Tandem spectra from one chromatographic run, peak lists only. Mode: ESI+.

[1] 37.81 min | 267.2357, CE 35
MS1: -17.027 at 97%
249.1066(1000), 234.9813(922), 250.1247(588), 251.0169(348), 226.0499(328), 231.2803(279), 209.1226(269), 210.8637(256), 125.0756(248), 96.9575(216)

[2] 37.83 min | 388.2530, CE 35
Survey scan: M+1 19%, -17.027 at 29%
371.2149(1000), 353.0362(12), 325.3502(12), 346.9548(11)

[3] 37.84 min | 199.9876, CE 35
158.8312(1000), 98.0432(39), 110.9891(37), 182.0561(28), 183.0531(27), 84.0433(26), 83.0991(25), 107.0451(20), 108.0375(18), 163.1388(15)

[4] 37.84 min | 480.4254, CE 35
417.8819(1000), 452.5093(874), 471.7387(849), 439.1360(844), 462.3314(746), 463.2205(696), 435.9093(656), 471.0319(619), 442.1922(382), 381.4372(329)

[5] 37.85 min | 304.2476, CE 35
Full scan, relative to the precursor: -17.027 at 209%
287.0034(1000), 262.8745(854), 286.1986(728), 241.0378(346), 258.8988(316), 199.1157(228), 280.8021(178), 171.9623(149), 183.0021(144), 245.0635(140)

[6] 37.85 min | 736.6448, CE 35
683.1609(1000), 718.2161(592), 610.1334(574), 621.2701(365), 606.0648(348), 692.6887(331), 704.0789(297), 541.4440(227), 645.2465(210)

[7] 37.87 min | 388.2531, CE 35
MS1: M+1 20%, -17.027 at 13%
371.1733(1000), 343.3509(28), 369.9222(25), 325.0945(24), 328.6732(16), 342.1580(13)

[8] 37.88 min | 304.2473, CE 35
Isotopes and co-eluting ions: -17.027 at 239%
286.9153(1000), 286.0534(589), 241.0875(438), 262.8157(349), 259.0370(250), 280.7481(180), 219.0455(178), 199.0819(125), 243.8425(76), 258.2648(73)

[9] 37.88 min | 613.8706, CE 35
577.4854(1000), 466.2479(926), 554.9792(649), 503.3781(625), 571.8419(538), 595.9771(436), 484.3911(404), 355.9472(270), 210.2258(269), 319.0412(247)

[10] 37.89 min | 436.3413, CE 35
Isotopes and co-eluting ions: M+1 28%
392.1974(1000), 391.1799(314), 419.0479(112), 421.1580(98), 419.6759(46), 393.3461(41), 380.8684(39), 396.1139(33), 227.2042(29), 148.9936(29)

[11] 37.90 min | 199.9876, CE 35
158.8324(1000), 182.0584(60), 183.0853(46), 96.9481(40), 82.9317(24), 180.9689(24), 98.0552(23), 163.1848(23), 112.0852(21), 111.1256(20)

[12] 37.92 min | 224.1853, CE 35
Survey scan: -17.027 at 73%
207.0737(1000), 182.8544(712), 208.0312(78), 178.0383(46), 200.8954(44), 165.0438(23), 174.1616(11), 196.0845(10)

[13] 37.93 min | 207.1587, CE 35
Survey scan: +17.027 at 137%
151.0716(1000), 132.9471(512), 145.0945(340), 88.9758(211), 165.9016(48), 100.9933(21), 160.9803(21), 106.9662(19), 147.1227(19), 190.8203(15)

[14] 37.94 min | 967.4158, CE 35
949.5002(1000)

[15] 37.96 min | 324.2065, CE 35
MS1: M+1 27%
268.2079(1000), 279.1170(40), 212.1128(27)

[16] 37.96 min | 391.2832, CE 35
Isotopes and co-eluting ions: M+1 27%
148.9816(1000), 150.0274(566), 166.9650(314), 280.0477(248), 278.8633(177), 374.0175(70), 168.0329(62), 347.1898(53), 374.9825(46), 345.8096(24)

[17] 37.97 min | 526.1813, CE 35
509.5264(1000), 507.8582(724), 510.9543(264), 466.7850(195), 337.3655(157), 378.8320(130), 489.8182(104), 446.0278(102), 380.0833(89), 361.3668(89)

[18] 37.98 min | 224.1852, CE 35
207.0826(1000), 182.9366(771), 208.1058(80), 206.0868(67), 200.8631(40), 177.9470(27), 179.0135(16), 164.9679(15)

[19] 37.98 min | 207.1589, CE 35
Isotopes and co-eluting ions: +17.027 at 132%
151.0079(1000), 132.9584(516), 145.0062(350), 88.9814(187), 189.0962(84), 191.0265(35), 118.9854(21), 160.9989(18), 106.9615(17), 163.1073(16)

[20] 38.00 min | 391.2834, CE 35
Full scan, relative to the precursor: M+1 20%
148.9619(1000), 150.0359(437), 280.0752(225), 279.1912(140), 167.0106(134), 167.9348(92), 347.4311(54), 356.6609(34), 375.1923(30), 374.0655(22)

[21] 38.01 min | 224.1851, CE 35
207.0434(1000), 182.9216(752), 208.0490(86), 205.9579(74), 178.1918(29), 154.0775(16), 165.0742(10)

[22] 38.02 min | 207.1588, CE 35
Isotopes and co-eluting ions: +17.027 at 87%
151.0449(1000), 133.0456(545), 145.0615(366), 89.0216(238), 189.0941(76), 106.9890(27), 179.0787(25), 165.9433(21), 160.8978(16), 191.8337(14)

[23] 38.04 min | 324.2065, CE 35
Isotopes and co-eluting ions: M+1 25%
268.1551(1000), 278.9231(48), 212.1250(34)

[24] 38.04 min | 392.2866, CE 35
149.0061(1000), 149.9282(581), 279.8242(299), 166.9221(256), 279.0167(143), 347.2815(118), 261.3253(107), 167.9144(104), 374.0309(82), 329.1329(59)

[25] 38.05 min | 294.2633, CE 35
249.0190(1000), 275.9613(63), 252.9467(24), 277.2104(23), 231.1013(21), 258.1274(13), 235.1102(12), 149.0838(12), 250.8658(11), 173.1057(11)

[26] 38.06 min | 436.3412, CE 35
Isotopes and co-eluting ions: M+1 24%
392.1696(1000), 391.2884(502), 282.7682(50), 338.9269(48), 420.3098(31), 325.1809(27), 379.1855(27), 348.9700(27), 419.3110(26), 148.8732(25)

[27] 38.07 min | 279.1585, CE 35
204.9446(1000), 148.9666(295), 261.1735(120), 243.2183(52), 204.2276(38), 167.0884(36), 201.1890(28), 216.0564(25), 233.1339(20), 191.2460(17)

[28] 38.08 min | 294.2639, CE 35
249.0221(1000), 276.8924(40), 276.1187(34), 231.0698(25), 253.0093(24), 221.0368(17), 234.2195(16), 235.0856(15), 265.9279(10)

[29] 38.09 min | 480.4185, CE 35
462.1063(1000), 435.0504(291), 433.8770(267), 463.7301(261), 366.1303(250), 454.2769(187), 462.9079(169), 444.1566(168), 439.0385(154), 351.1470(138)

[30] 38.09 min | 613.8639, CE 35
549.4832(1000), 355.1977(533), 484.2283(464), 595.7725(356)

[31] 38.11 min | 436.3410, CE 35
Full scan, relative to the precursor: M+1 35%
391.0475(1000), 390.4402(231), 417.9832(36), 148.8289(26), 279.1642(15), 373.2545(14), 337.7307(10), 391.7090(10)

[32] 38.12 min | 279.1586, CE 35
204.8762(1000), 148.9424(310), 261.2102(65), 237.9630(43), 167.0022(35), 243.2535(32), 222.8656(22), 233.1512(20), 147.1181(17), 133.0462(16)

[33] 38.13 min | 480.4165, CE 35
462.1815(1000), 336.0217(479), 394.0678(300), 398.8867(273), 416.9827(224), 217.8412(221), 340.7578(221), 296.9753(208), 397.6816(208), 377.2327(195)

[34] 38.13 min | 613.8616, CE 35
581.4992(1000), 421.8842(759), 357.2380(588), 552.2419(477), 567.9194(404), 578.1966(404), 355.9896(366)

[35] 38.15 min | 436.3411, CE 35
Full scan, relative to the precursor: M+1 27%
391.1272(1000), 390.4654(269), 260.8145(23), 149.1106(22), 278.9935(20), 417.7500(18), 372.8990(18), 371.8778(13), 400.8773(11)

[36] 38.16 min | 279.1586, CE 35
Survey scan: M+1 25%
204.8327(1000), 148.9748(289), 166.9743(45), 243.2607(40), 260.7633(38), 146.8692(13), 189.2001(13), 94.9622(12), 151.0706(11), 201.1120(10)

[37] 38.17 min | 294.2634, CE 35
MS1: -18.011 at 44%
249.0317(1000), 276.0533(50), 276.9160(46), 173.0798(41), 258.9335(27), 231.1392(24), 252.8281(23), 280.1180(17), 116.9722(11), 114.9548(11)

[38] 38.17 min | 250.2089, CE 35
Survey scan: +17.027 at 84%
174.0793(1000), 209.0448(952), 232.0333(667), 173.0678(467), 232.9719(360), 114.9804(259), 136.1051(244), 116.0228(220), 117.0051(205), 204.0298(192)

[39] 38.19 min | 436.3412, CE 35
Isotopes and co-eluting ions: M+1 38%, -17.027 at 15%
391.0257(1000), 148.9371(56), 279.0481(30), 167.0694(16), 377.4565(13), 208.9898(12), 394.8381(11)

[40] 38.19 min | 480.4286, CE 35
467.0254(1000), 462.1371(640), 440.0393(590), 422.3750(413), 444.4734(401), 399.8573(263), 437.7439(216), 365.8163(188), 453.0034(185), 326.9576(176)

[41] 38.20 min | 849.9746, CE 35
824.9654(1000), 683.1612(500), 830.2482(327)

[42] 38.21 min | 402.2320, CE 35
385.1190(1000), 366.9431(43), 386.1787(30), 339.0059(21), 360.8434(20), 355.9895(17), 321.6523(16)

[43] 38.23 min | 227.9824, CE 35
186.9301(1000), 209.1431(42), 210.0358(40), 210.9995(16), 191.0659(10)

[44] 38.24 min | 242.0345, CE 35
200.9283(1000), 224.1707(467), 223.2045(213), 205.1603(184), 134.9485(177), 185.1792(161), 213.9751(122), 182.0766(114), 112.9532(98), 126.9508(91)

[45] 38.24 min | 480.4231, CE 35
439.1581(1000), 457.0614(747), 426.0261(619), 445.1735(609), 461.6931(522), 468.0301(410), 451.9905(319), 462.4788(313), 407.7879(270), 466.3056(254)

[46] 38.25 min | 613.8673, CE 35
497.6583(1000), 575.6446(908), 567.7514(838), 596.1014(718), 597.9052(675), 286.8290(559), 573.1197(555), 375.8402(534), 611.8779(529), 357.1937(429)

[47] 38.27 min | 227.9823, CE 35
186.9116(1000), 209.1432(84), 210.1263(65), 182.0576(18), 156.0297(17), 134.9889(16), 165.1454(14), 159.0615(13), 109.0004(13)

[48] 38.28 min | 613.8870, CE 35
596.1216(1000), 556.6776(337), 526.4005(251), 552.6240(239), 570.6555(215), 572.8249(206), 359.3388(175), 577.2474(167), 525.7264(145), 597.9361(142)

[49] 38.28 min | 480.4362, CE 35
434.4847(1000), 463.1139(795), 444.9695(632), 462.1783(589), 465.8524(527), 459.8620(488), 399.1880(451), 416.8689(439), 456.5079(302), 420.2426(255)

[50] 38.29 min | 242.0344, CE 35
200.7865(1000), 224.1657(587), 223.2480(459), 205.1436(164), 135.0099(154), 108.9741(129), 132.9133(101), 205.9672(100), 94.8953(97), 82.9685(96)

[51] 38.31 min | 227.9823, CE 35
186.8552(1000), 210.1135(64), 209.0752(48), 191.1597(21), 94.9208(20), 182.0955(20), 200.1636(17), 211.1554(15), 170.9665(13), 192.0585(12)

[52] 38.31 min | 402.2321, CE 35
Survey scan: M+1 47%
385.0926(1000), 367.2037(42), 361.1383(14), 357.2263(10)

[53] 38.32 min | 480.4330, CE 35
420.6919(1000), 433.8075(440), 458.1961(379), 439.1102(201), 422.3585(181), 390.9499(179), 277.1559(158), 417.3648(151), 205.0764(137), 399.1268(101)

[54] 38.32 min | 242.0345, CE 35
200.9417(1000), 224.1306(312), 223.0896(272), 81.0430(187), 121.0286(158), 205.0550(93), 219.0252(92), 95.0423(92), 135.0130(89), 214.0745(70)

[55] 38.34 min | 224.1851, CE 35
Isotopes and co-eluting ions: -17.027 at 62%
207.0656(1000), 182.9257(713), 208.0272(128), 200.7979(52), 205.9680(43), 164.9634(33), 178.0723(31), 168.0785(20), 209.9777(16), 174.1225(16)

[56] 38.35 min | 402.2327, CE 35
385.2283(1000), 367.0864(37), 383.8902(31)

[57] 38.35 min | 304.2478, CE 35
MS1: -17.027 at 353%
262.7856(1000), 286.7712(967), 241.0970(527), 280.7295(179), 285.9185(174), 258.1797(148), 183.0411(117), 259.0897(79), 199.0567(58), 112.8915(58)

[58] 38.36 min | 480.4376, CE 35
462.1065(1000), 463.2997(756), 361.1118(670), 444.2292(580), 399.7503(406), 238.1249(375), 218.9408(367), 422.3854(316), 212.0562(300), 195.0259(300)

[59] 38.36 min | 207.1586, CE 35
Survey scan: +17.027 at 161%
151.0043(1000), 133.0673(534), 144.9377(271), 88.8806(219), 189.0502(117), 107.0983(29), 165.9871(27), 179.0659(25), 118.9613(24), 161.0700(16)

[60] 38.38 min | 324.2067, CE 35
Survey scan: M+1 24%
268.1739(1000), 279.0475(37), 212.0138(33)

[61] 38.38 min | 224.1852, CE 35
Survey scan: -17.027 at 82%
207.0896(1000), 182.9636(774), 207.9646(94), 177.8705(51), 205.9929(47), 165.0761(25), 200.7837(18), 193.0665(15), 210.1276(11), 153.9179(11)

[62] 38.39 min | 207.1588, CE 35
151.0114(1000), 133.0620(492), 145.0863(381), 89.0288(229), 189.1125(83), 123.0105(26), 105.0938(22), 107.0005(20), 101.0201(18), 130.9339(18)

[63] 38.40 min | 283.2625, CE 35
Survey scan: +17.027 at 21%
265.1921(1000), 247.2625(476), 135.1148(172), 95.0823(122), 149.0850(101), 109.0214(80), 121.0064(70), 123.0649(63), 237.0914(59), 93.0049(55)

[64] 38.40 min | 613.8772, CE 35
555.2829(1000), 474.9008(647), 567.9752(466), 383.9035(382), 595.3956(368), 304.9930(329), 387.9302(262), 394.8627(250), 578.4774(250), 605.3718(230)

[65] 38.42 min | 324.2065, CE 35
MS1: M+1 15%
268.1259(1000), 278.9316(41), 212.0873(34)

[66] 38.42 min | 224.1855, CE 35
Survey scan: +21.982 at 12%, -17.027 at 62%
207.0238(1000), 182.8347(660), 208.1189(125), 177.9240(27), 154.0266(11)

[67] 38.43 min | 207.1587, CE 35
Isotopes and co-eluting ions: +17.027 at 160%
150.9952(1000), 133.0375(552), 145.0517(336), 88.9925(248), 189.0986(127), 166.0603(33), 123.0176(23), 160.8382(23), 106.9805(22), 118.9822(17)

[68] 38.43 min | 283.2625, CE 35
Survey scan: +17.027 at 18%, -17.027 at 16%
265.1474(1000), 247.2427(432), 94.9922(238), 135.0564(176), 109.0953(153), 149.0898(102), 163.1139(99), 121.1187(82), 177.1362(77), 241.0367(66)

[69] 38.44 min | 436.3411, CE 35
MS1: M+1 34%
392.1591(1000), 391.4298(480), 418.9657(49), 384.4626(34), 192.8364(32), 409.6853(32), 280.0242(31), 392.9052(31), 395.9430(27), 377.9764(24)

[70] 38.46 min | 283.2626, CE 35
265.1939(1000), 247.2037(431), 95.0142(191), 109.0279(137), 149.0511(102), 121.0859(92), 177.1975(90), 135.0055(88), 123.0863(76), 266.9994(75)

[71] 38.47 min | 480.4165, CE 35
472.1998(1000), 439.0563(667), 393.0725(417), 463.5305(374), 426.2511(325), 445.3335(289), 349.9278(235), 391.1782(235)

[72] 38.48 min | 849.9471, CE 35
812.0021(1000), 457.5248(682), 832.5145(181)

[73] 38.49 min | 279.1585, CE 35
204.8793(1000), 148.9855(267), 261.0980(80), 201.0677(31), 166.9278(31), 237.9172(29), 94.9548(28), 234.9924(23), 233.1409(23), 221.1046(20)

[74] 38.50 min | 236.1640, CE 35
166.0347(1000), 151.0045(84), 221.1432(36), 180.1066(12)

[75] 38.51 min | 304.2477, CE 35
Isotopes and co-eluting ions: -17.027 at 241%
240.9772(1000), 286.1611(653), 287.0753(616), 262.8560(212), 259.1324(143), 183.1423(109), 263.9845(100), 280.7463(72), 258.2910(65), 262.1299(55)

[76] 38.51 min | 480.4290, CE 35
391.4203(1000), 359.1289(671), 435.0257(633), 366.0901(576), 417.0779(564), 217.0079(556), 252.8218(466), 368.1071(466), 201.9325(465), 317.1304(439)

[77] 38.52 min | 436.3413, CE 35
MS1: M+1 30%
392.0987(1000), 391.0041(229), 402.0868(62), 319.0275(49), 419.3721(34), 261.0103(30), 420.1769(30), 396.8573(29), 339.2864(23), 300.2047(23)

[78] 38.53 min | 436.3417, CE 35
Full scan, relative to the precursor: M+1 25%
391.1469(1000), 279.1609(31), 149.0676(30), 417.9074(18), 355.3442(15), 350.9942(13), 327.0419(10)

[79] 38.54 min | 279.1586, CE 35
204.9005(1000), 149.0009(280), 261.1408(78), 166.9834(47), 243.2097(35), 203.1042(24), 201.1985(17), 222.7701(15), 109.1210(12), 151.0329(11)

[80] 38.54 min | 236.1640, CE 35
165.9863(1000), 151.0858(86), 221.1195(35), 180.0597(12)

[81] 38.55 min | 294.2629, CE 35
249.0272(1000), 276.1259(60), 231.0211(23), 172.9799(18), 253.0848(17), 175.1382(11), 114.9810(11)

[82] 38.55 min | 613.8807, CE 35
568.0395(1000), 464.3033(595), 436.4141(460), 357.1404(396), 570.5220(291), 216.0394(214), 594.3304(187), 258.2175(174), 578.3755(150), 595.2769(136)

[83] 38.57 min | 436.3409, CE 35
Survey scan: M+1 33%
391.1077(1000), 148.9701(48), 278.9209(30), 418.3206(28), 260.2559(18), 400.0462(16), 412.9992(15), 255.8291(12), 394.8239(12), 260.9214(12)

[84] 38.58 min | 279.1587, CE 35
204.8333(1000), 149.0223(344), 261.0035(84), 166.9670(35), 221.2705(30), 223.0844(23), 135.0866(16), 219.9139(12), 238.0551(12), 200.9380(12)

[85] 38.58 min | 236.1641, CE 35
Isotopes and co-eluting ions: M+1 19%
166.0052(1000), 151.0397(68), 221.1267(33), 180.0262(15)

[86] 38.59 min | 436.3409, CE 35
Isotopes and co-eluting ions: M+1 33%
392.1493(1000), 391.4079(523), 420.0674(104), 410.4051(51), 288.0784(44), 365.7711(32), 396.0009(31), 356.1301(27), 151.0110(27), 379.7409(27)

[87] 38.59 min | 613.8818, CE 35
564.0021(1000), 550.5132(925), 567.8806(651), 577.9008(635), 549.2461(528), 499.5674(470), 597.1067(407), 596.1642(391), 357.2238(365), 577.2979(334)

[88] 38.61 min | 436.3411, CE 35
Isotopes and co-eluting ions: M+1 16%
391.0783(1000), 390.3742(93), 418.4352(45), 148.8693(33), 401.0528(30), 278.8999(24), 414.9307(15), 167.0918(10)

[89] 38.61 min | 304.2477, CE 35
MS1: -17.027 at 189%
241.0333(1000), 286.8808(624), 286.0370(448), 262.9754(392), 258.1924(327), 280.8101(258), 183.0870(198), 258.9996(190), 198.9733(116), 262.1754(92)

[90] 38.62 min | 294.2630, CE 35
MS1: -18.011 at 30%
249.0883(1000), 276.0674(114), 277.0555(36), 252.8776(23), 230.8609(17), 173.1478(17), 257.7221(16)

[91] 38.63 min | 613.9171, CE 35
568.2496(1000), 269.3074(566), 596.4724(534), 221.8765(529), 519.1133(323), 538.0811(293), 415.8923(271), 599.9542(256), 357.1967(237), 551.3571(200)

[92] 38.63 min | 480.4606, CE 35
439.1739(1000), 461.9533(700), 433.6521(529), 445.0857(510), 358.2016(386), 351.2218(349), 420.4032(250), 446.9956(242), 458.8865(168), 377.1512(154)

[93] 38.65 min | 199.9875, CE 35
158.9442(1000), 183.0848(18), 111.0594(17), 181.0245(16), 97.9300(15), 176.8947(15), 122.0912(15), 97.0769(13), 83.0012(10), 181.9641(10)

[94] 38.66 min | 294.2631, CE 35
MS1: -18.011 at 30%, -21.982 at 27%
248.9995(1000), 276.0463(66), 252.9996(52), 172.9734(34), 253.9618(23), 277.0171(23), 234.2843(21), 258.7959(14), 231.0957(11)

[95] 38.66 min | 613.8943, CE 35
591.9457(1000), 335.2095(814), 567.7354(304), 569.9975(272), 554.3073(268), 470.0982(248), 595.9866(237), 216.2510(190), 355.2264(167)

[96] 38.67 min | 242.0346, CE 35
200.8710(1000), 224.0791(457), 205.1131(198), 223.1686(186), 122.8427(59), 212.2407(55), 82.8771(53), 208.8897(42), 197.1647(36), 120.9912(36)

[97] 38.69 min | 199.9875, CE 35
158.8569(1000), 110.9602(46), 181.9798(45), 183.0355(32), 112.1174(28), 107.9819(23), 81.9604(22), 97.0625(22), 100.0309(21), 83.9879(20)

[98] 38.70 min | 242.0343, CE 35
200.9612(1000), 224.1601(528), 223.0598(274), 205.2473(124), 214.1226(119), 109.0786(107), 95.0665(81), 225.0431(69), 123.0914(66), 206.1189(66)

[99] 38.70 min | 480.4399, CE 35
444.0994(1000), 413.4157(752), 400.3524(732), 463.3913(700), 393.3393(685), 408.9105(673), 462.1949(542), 427.2317(453), 417.2771(446), 366.9335(423)

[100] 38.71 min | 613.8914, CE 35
572.6028(1000), 573.3663(754), 567.7643(647), 590.5562(570), 595.4185(518), 596.2784(431), 357.9246(373), 251.2947(223), 552.2910(196), 340.2366(186)

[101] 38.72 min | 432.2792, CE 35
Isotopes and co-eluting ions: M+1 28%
415.2390(1000)

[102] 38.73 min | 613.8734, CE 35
412.3604(1000), 597.3192(938), 595.7426(859), 572.7366(422), 473.0037(171)

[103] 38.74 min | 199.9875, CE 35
158.9675(1000), 183.1242(52), 182.1175(40), 111.1308(39), 181.2174(35), 112.1369(26), 98.0401(23), 82.9256(17), 96.9951(16), 84.0676(15)

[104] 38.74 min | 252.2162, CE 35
207.1518(1000), 211.0545(473), 234.0677(220), 228.8914(190), 235.1162(132), 206.0227(83), 217.1532(48), 235.9337(47), 118.1206(44), 145.9730(33)

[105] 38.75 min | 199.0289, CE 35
82.9062(1000), 96.9386(840), 157.9615(767), 181.1139(609), 107.0088(592), 111.0702(490), 68.9689(484), 80.9226(457), 121.0305(397), 95.0288(390)

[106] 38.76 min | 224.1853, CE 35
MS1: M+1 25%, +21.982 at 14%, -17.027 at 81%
207.0842(1000), 182.9410(866), 200.8994(64), 207.9861(62), 177.9663(36), 164.9635(21), 193.0668(19), 172.1997(13)

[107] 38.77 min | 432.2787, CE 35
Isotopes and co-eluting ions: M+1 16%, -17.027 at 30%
415.1914(1000), 264.9698(13)

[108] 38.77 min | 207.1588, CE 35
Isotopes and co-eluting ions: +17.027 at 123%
151.0105(1000), 133.0699(516), 144.9379(336), 89.0126(211), 189.0779(117), 107.0248(29), 160.9896(24), 165.9980(22), 146.8714(18), 191.9107(18)

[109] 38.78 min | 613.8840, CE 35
494.4274(1000), 575.7902(707), 597.6218(685), 472.8762(481), 356.3346(378), 302.9996(351), 530.2645(249), 498.4686(227), 357.1761(174), 595.6042(158)

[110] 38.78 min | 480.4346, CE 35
459.8581(1000), 420.5092(914), 462.9627(862), 461.8646(747), 411.7610(473), 373.1066(393), 439.7677(330), 421.1315(329), 385.2475(326), 475.7825(322)

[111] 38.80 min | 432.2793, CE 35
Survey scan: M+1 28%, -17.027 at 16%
415.2759(1000)

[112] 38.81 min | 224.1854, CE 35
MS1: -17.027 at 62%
207.0495(1000), 183.0048(605), 207.9815(95), 200.9419(36), 165.0944(21), 178.0791(21), 180.9773(17), 154.0185(12)

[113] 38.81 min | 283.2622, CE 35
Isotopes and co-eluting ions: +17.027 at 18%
265.2853(1000), 95.0262(216), 109.0607(198), 135.1502(162), 149.0370(157), 241.2889(106), 164.9787(86), 163.0905(86), 121.0772(83), 177.0861(75)

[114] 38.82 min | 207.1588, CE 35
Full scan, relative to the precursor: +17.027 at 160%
151.0119(1000), 132.9848(516), 145.0383(334), 88.9569(178), 189.0868(109), 161.0482(25), 147.0728(19), 106.9654(17), 191.0755(16), 179.1000(15)

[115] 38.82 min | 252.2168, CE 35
207.1682(1000), 211.0376(365), 234.1155(103), 235.0912(103), 224.1638(85), 206.0836(50), 151.0961(50), 122.9463(36), 116.8926(30), 216.9530(28)

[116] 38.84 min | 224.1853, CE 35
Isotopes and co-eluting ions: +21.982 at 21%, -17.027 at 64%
207.1019(1000), 182.9243(624), 205.9578(60), 208.1110(40), 178.0116(30), 200.9693(30), 192.9667(18), 180.1993(18), 96.9878(13), 165.0748(12)

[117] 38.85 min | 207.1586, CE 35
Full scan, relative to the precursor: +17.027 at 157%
151.0866(1000), 133.0298(489), 144.9854(268), 88.9612(211), 189.0983(89), 106.9353(24), 165.1758(19), 100.9293(17), 191.1185(15), 161.0122(15)

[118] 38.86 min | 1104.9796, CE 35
992.4254(1000)

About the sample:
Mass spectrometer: LTQ-FT (Thermo Fisher Scientific)
This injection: a blank or control run
Dataset: LC-MS analysis of parsley
